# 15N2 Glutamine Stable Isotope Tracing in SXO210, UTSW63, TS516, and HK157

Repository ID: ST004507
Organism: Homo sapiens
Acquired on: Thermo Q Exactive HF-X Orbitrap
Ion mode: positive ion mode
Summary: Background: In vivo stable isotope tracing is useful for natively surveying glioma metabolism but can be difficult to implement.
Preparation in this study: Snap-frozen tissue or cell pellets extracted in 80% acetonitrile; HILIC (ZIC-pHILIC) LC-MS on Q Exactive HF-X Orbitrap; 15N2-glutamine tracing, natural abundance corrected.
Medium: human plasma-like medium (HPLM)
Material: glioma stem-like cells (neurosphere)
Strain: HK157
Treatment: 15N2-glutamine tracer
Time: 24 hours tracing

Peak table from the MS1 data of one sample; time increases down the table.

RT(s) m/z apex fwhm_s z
770 132.102 6.8e4 14 -
770 479.978 6.7e4 10 -
770 144.065 5.9e4 23 -
770 425.977 5.9e4 13 -
770 597.947 5.7e4 10 -
770 397.988 5.6e4 8 -
770 410.004 5.4e4 10 -
770 147.080 4.5e4 18 -
770 228.232 3.9e4 23 -
770 147.117 3.7e4 8 -
770 151.096 3.5e4 11 -
770 204.098 3.3e4 20 -
770 139.050 3.2e4 33 -
770 166.050 2.3e4 10 -
770 116.107 2.2e4 8 -
771 464.004 1.4e5 8 -
771 214.090 8.3e4 8 -
771 129.102 7.5e4 20 -
771 523.941 4.2e4 13 -
771 424.011 4.0e4 10 -
771 252.048 3.9e4 36 -
771 334.910 3.6e4 69 -
771 305.069 3.6e4 10 -
771 463.933 3.3e4 6 -
771 434.867 2.9e4 30 -
771 118.063 2.6e4 257 -
773 200.058 5.0e4 37 -
773 194.102 3.4e4 39 -
773 447.960 2.6e4 12 -
773 85.028 2.5e4 16 -
774 251.054 4.3e4 27 -
774 232.997 3.5e4 18 -
774 118.065 3.3e4 37 -
774 502.997 2.6e4 21 -
774 186.038 2.2e4 13 -
775 136.062 1.8e5 9 -
775 140.985 1.6e5 33 -
775 191.076 9.7e4 21 -
775 149.059 3.3e4 12 -
775 124.085 3.0e4 20 -
